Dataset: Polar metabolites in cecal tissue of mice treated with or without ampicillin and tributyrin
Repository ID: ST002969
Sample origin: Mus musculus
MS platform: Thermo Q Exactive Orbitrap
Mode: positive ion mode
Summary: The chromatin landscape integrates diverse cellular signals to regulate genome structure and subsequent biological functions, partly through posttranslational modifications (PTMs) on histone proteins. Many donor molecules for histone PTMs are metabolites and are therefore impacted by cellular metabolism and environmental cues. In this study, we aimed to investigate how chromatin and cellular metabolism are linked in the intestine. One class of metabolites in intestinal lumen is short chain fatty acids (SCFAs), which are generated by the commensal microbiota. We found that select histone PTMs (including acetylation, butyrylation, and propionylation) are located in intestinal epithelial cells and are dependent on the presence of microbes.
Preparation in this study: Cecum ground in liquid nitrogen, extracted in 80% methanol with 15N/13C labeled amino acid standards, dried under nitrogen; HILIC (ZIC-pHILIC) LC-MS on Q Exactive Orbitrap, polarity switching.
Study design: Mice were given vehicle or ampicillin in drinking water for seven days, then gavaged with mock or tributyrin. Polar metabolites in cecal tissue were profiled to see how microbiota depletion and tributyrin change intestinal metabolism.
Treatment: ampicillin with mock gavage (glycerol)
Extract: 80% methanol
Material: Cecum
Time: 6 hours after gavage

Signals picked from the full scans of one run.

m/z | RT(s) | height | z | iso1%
186.113 | 165 | 6.3e5 | 1 | 9
199.108 | 165 | 6.0e5 | 1 | 7
185.129 | 165 | 5.2e5 | 1 | 12
290.269 | 165 | 3.6e5 | 1 | 17
212.165 | 165 | 2.6e5 | - | -
313.237 | 165 | 2.4e5 | 1 | 22
188.165 | 165 | 2.4e5 | - | -
74.060 | 165 | 1.9e5 | - | -
163.039 | 165 | 1.4e5 | - | -
223.097 | 165 | 1.0e5 | - | -
233.149 | 165 | 1.0e5 | - | -
258.279 | 165 | 9.7e4 | - | -
286.147 | 165 | 8.9e4 | - | -
190.107 | 165 | 7.8e4 | - | -
258.170 | 165 | 7.5e4 | - | -
243.207 | 165 | 7.3e4 | - | -
379.169 | 165 | 7.0e4 | - | -
175.097 | 165 | 7.0e4 | - | -
622.408 | 165 | 7.7e5 | 1 | 31
673.527 | 165 | 1.6e5 | - | -
222.076 | 167 | 3.0e5 | - | -
148.097 | 167 | 2.7e5 | - | -
143.082 | 167 | 2.0e5 | - | -
89.059 | 167 | 1.8e5 | - | -
175.087 | 167 | 1.7e5 | 1 | 22
246.243 | 167 | 1.6e5 | - | -
167.107 | 167 | 1.5e5 | - | -
296.170 | 167 | 1.1e5 | - | -
189.112 | 167 | 9.8e4 | - | -
225.133 | 167 | 9.8e4 | - | -
185.117 | 167 | 9.3e4 | - | -
117.102 | 167 | 8.7e4 | - | -
142.086 | 167 | 8.3e4 | - | -
189.149 | 167 | 8.1e4 | - | -
171.138 | 167 | 7.5e4 | - | -
371.228 | 167 | 7.5e4 | - | -
118.122 | 167 | 7.4e4 | - | -
127.075 | 167 | 7.3e4 | - | -
241.191 | 167 | 7.3e4 | - | -
111.044 | 167 | 7.0e4 | - | -
456.404 | 167 | 4.4e5 | - | -
638.438 | 167 | 3.6e5 | - | -
538.351 | 167 | 3.4e5 | - | -
585.270 | 167 | 1.6e5 | - | -
173.129 | 168 | 6.3e5 | - | -
132.102 | 168 | 4.2e5 | - | -
300.290 | 168 | 4.0e5 | 1 | 16
397.179 | 168 | 3.8e5 | - | -
238.253 | 168 | 3.6e5 | - | -
264.269 | 168 | 2.2e5 | - | -
72.960 | 168 | 1.8e5 | - | -
266.284 | 168 | 1.8e5 | 1 | 25
122.027 | 168 | 1.5e5 | - | -
234.149 | 168 | 1.4e5 | - | -
174.149 | 168 | 1.3e5 | - | -
262.238 | 168 | 1.2e5 | - | -
258.116 | 168 | 1.2e5 | - | -
277.202 | 168 | 8.9e4 | - | -
298.274 | 168 | 8.0e4 | - | -
339.108 | 168 | 7.2e4 | - | -
374.238 | 168 | 6.9e4 | - | -
454.389 | 169 | 8.7e5 | 1 | 33
452.374 | 169 | 6.8e5 | - | -
592.470 | 169 | 5.6e5 | - | -
450.358 | 169 | 5.5e5 | - | -
594.449 | 169 | 4.1e5 | - | -
604.433 | 169 | 2.8e5 | - | -
177.112 | 170 | 4.0e5 | - | -
331.205 | 170 | 4.0e5 | - | -
230.248 | 170 | 3.7e5 | - | -
353.232 | 170 | 2.0e5 | - | -
217.105 | 170 | 1.8e5 | - | -
64.016 | 170 | 1.5e5 | - | -
272.258 | 170 | 1.5e5 | - | -
414.358 | 170 | 1.2e5 | - | -
335.212 | 170 | 9.6e4 | - | -
570.355 | 170 | 6.9e5 | - | -
398.327 | 172 | 6.8e5 | 1 | 24
370.295 | 172 | 5.3e5 | 1 | 27
200.145 | 172 | 3.3e5 | 1 | 14
107.070 | 172 | 2.5e5 | - | -
72.960 | 172 | 2.3e5 | - | -
368.280 | 172 | 1.6e5 | - | -
396.311 | 172 | 1.6e5 | - | -
386.326 | 172 | 1.5e5 | - | -
172.097 | 172 | 1.5e5 | - | -
174.113 | 172 | 1.3e5 | - | -
358.295 | 172 | 1.2e5 | - | -
422.326 | 172 | 1.1e5 | - | -
245.186 | 172 | 9.2e4 | - | -
402.233 | 172 | 8.6e4 | - | -
199.149 | 172 | 8.0e4 | - | -
382.259 | 172 | 7.7e4 | - | -
414.321 | 172 | 7.5e4 | - | -
666.433 | 172 | 6.3e5 | - | -
453.344 | 172 | 5.3e5 | - | -
536.371 | 172 | 5.2e5 | - | -
550.277 | 172 | 5.1e5 | - | -
603.293 | 172 | 5.1e5 | - | -
442.353 | 172 | 4.9e5 | - | -
572.370 | 172 | 4.9e5 | - | -
130.086 | 174 | 8.5e5 | - | -
244.191 | 174 | 7.7e5 | 1 | 16
198.053 | 174 | 6.7e5 | - | -
236.095 | 174 | 4.9e5 | 1 | 10
181.026 | 174 | 4.7e5 | - | -
344.280 | 174 | 3.9e5 | 1 | 19
226.180 | 174 | 3.4e5 | 1 | 18
324.138 | 174 | 2.6e5 | 1 | 19
330.264 | 174 | 2.6e5 | 1 | 19
423.362 | 174 | 2.5e5 | 1 | 42
326.378 | 174 | 2.5e5 | - | -
160.043 | 174 | 2.5e5 | - | -
343.295 | 174 | 2.3e5 | 1 | 23
208.154 | 174 | 1.9e5 | - | -
218.085 | 174 | 1.9e5 | - | -
299.149 | 174 | 1.8e5 | - | -
230.175 | 174 | 1.7e5 | - | -
402.285 | 174 | 1.6e5 | - | -
247.167 | 174 | 1.6e5 | - | -
227.175 | 174 | 1.6e5 | - | -
362.254 | 174 | 1.5e5 | - | -
407.239 | 174 | 1.5e5 | - | -
216.160 | 174 | 1.4e5 | - | -
416.337 | 174 | 1.4e5 | - | -
428.301 | 174 | 1.3e5 | - | -
275.142 | 174 | 1.2e5 | - | -
316.248 | 174 | 1.2e5 | - | -
240.102 | 174 | 1.2e5 | - | -
258.243 | 174 | 1.2e5 | - | -
288.217 | 174 | 1.1e5 | - | -
314.181 | 174 | 1.1e5 | - | -
231.170 | 174 | 1.0e5 | - | -
358.207 | 174 | 1.0e5 | - | -
386.290 | 174 | 9.7e4 | - | -
314.232 | 174 | 9.6e4 | - | -
302.196 | 174 | 9.4e4 | - | -
198.149 | 174 | 9.4e4 | - | -
222.053 | 174 | 8.4e4 | - | -
388.306 | 174 | 8.4e4 | - | -
342.264 | 174 | 8.4e4 | - | -
328.248 | 174 | 8.1e4 | - | -
209.081 | 174 | 7.8e4 | - | -
160.133 | 174 | 7.7e4 | - | -
303.174 | 174 | 7.3e4 | - | -
384.275 | 174 | 7.2e4 | - | -
360.275 | 174 | 6.9e4 | - | -
597.303 | 174 | 8.5e5 | - | -
554.324 | 174 | 8.3e5 | 1 | 53
506.360 | 174 | 7.9e5 | - | -
667.297 | 174 | 7.7e5 | 1 | 54
572.337 | 174 | 7.7e5 | - | -
566.454 | 174 | 6.8e5 | - | -
478.328 | 174 | 6.8e5 | - | -
441.373 | 174 | 6.5e5 | - | -
599.318 | 174 | 6.4e5 | - | -
538.423 | 174 | 6.1e5 | - | -
462.297 | 174 | 5.4e5 | - | -
516.298 | 174 | 5.4e5 | - | -
621.304 | 174 | 4.8e5 | - | -
471.281 | 174 | 4.3e5 | - | -
452.313 | 174 | 4.1e5 | - | -
440.337 | 174 | 3.3e5 | - | -
239.139 | 175 | 5.6e5 | 1 | 13
192.069 | 175 | 3.8e5 | 1 | 9
206.139 | 175 | 2.4e5 | - | -
124.087 | 175 | 2.4e5 | - | -
213.123 | 175 | 1.8e5 | - | -
255.065 | 175 | 1.7e5 | 1 | 17
400.269 | 175 | 1.2e5 | - | -
353.174 | 175 | 1.1e5 | - | -
207.138 | 175 | 1.1e5 | - | -
196.076 | 175 | 1.0e5 | - | -
332.243 | 175 | 1.0e5 | - | -
127.039 | 175 | 7.2e4 | - | -
574.352 | 176 | 5.5e5 | 1 | 33
581.307 | 176 | 4.9e5 | - | -
757.621 | 176 | 4.2e5 | - | -
717.589 | 176 | 3.4e5 | - | -
442.377 | 176 | 3.2e5 | - | -
617.404 | 176 | 3.1e5 | - | -
202.180 | 177 | 4.5e5 | 1 | 12
260.186 | 177 | 4.5e5 | 1 | 15
332.331 | 177 | 2.3e5 | 1 | 22
125.071 | 177 | 2.1e5 | - | -
168.102 | 177 | 1.1e5 | - | -
318.300 | 177 | 9.0e4 | - | -
228.123 | 177 | 8.2e4 | - | -
785.651 | 178 | 5.8e5 | - | -
728.558 | 178 | 5.6e5 | - | -
594.485 | 178 | 5.4e5 | - | -
770.565 | 178 | 4.6e5 | - | -
837.546 | 178 | 4.1e5 | - | -
767.576 | 178 | 3.8e5 | - | -
733.611 | 178 | 3.7e5 | - | -
795.608 | 178 | 3.6e5 | - | -
813.547 | 178 | 3.3e5 | - | -
627.534 | 178 | 3.1e5 | 1 | 61
577.519 | 178 | 2.9e5 | - | -
624.460 | 178 | 2.8e5 | - | -
